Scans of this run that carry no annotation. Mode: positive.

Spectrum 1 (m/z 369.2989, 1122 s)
MZ & relative abundance \\
98.9724 & 11 \\
118.9800 & 18 \\
145.9718 & 11 \\
147.0256 & 11 \\
170.9908 & 17 \\
205.0472 & 12 \\
215.1032 & 15 \\
255.2722 & 13 \\
281.1218 & 11 \\
369.2995 & 100 \\

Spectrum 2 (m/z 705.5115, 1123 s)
MZ & relative abundance \\
117.0900 & 8 \\
133.0894 & 9 \\
141.1646 & 11 \\
175.1361 & 16 \\
191.1254 & 8 \\
308.2227 & 9 \\
359.2106 & 7 \\
422.4429 & 9 \\
700.5065 & 8 \\
705.5110 & 100 \\

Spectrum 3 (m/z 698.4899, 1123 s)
MZ & relative abundance \\
117.0911 & 11 \\
141.1672 & 14 \\
161.1201 & 13 \\
165.0168 & 11 \\
175.1327 & 16 \\
199.2092 & 10 \\
389.2210 & 13 \\
695.4642 & 12 \\
696.5433 & 12 \\
698.4891 & 100 \\

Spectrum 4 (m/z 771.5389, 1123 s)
MZ & relative abundance \\
133.0838 & 23 \\
141.1661 & 12 \\
175.1366 & 9 \\
199.2035 & 13 \\
227.1234 & 9 \\
243.2440 & 8 \\
257.2467 & 8 \\
331.2088 & 10 \\
359.2068 & 11 \\
771.5380 & 100 \\

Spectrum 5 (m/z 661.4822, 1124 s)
MZ & relative abundance \\
103.0763 & 6 \\
133.0854 & 8 \\
141.1602 & 6 \\
177.1128 & 9 \\
199.2056 & 8 \\
389.2258 & 6 \\
495.2899 & 6 \\
658.4386 & 11 \\
658.7787 & 7 \\
661.4855 & 100 \\

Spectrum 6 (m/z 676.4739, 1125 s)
MZ & relative abundance \\
117.0911 & 23 \\
133.0870 & 15 \\
161.1147 & 14 \\
177.1117 & 12 \\
185.1471 & 12 \\
199.2095 & 13 \\
221.1646 & 20 \\
249.1752 & 13 \\
305.1879 & 13 \\
676.4755 & 100 \\

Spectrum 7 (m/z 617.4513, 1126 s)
MZ & relative abundance \\
133.0840 & 14 \\
141.1611 & 9 \\
177.1108 & 9 \\
351.9500 & 9 \\
393.9709 & 15 \\
455.9803 & 9 \\
477.9850 & 10 \\
539.9968 & 38 \\
558.0103 & 13 \\
617.4532 & 100 \\

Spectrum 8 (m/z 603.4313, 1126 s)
MZ & relative abundance \\
101.0762 & 9 \\
133.0834 & 22 \\
157.1063 & 8 \\
160.0575 & 9 \\
166.0936 & 9 \\
177.1100 & 9 \\
325.2360 & 18 \\
452.4657 & 12 \\
601.4489 & 14 \\
603.4304 & 100 \\

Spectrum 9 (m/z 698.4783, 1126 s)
MZ & relative abundance \\
117.0903 & 12 \\
133.0836 & 22 \\
141.1614 & 13 \\
177.1075 & 12 \\
188.1012 & 10 \\
302.2055 & 8 \\
438.2830 & 10 \\
695.4709 & 18 \\
696.4706 & 15 \\
698.4776 & 100 \\

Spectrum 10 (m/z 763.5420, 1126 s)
MZ & relative abundance \\
117.0871 & 12 \\
133.0843 & 15 \\
144.0755 & 15 \\
161.1161 & 10 \\
173.0918 & 10 \\
177.1126 & 17 \\
188.1021 & 10 \\
199.0917 & 10 \\
760.8333 & 16 \\
763.5387 & 100 \\

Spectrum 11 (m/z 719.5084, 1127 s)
MZ & relative abundance \\
144.0754 & 7 \\
158.0916 & 6 \\
175.1277 & 8 \\
387.2357 & 6 \\
679.4460 & 6 \\
716.7899 & 14 \\
717.1301 & 15 \\
717.4573 & 13 \\
717.7943 & 8 \\
719.5094 & 100 \\

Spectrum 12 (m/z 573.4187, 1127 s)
MZ & relative abundance \\
111.0686 & 7 \\
117.0858 & 9 \\
124.0785 & 8 \\
268.2596 & 7 \\
527.3027 & 8 \\
546.3179 & 7 \\
571.3599 & 8 \\
571.4322 & 8 \\
571.8441 & 9 \\
573.4171 & 100 \\

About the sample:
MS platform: maXis
Run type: blank
Method: aqueous extract, maXis
Title: Human dataset
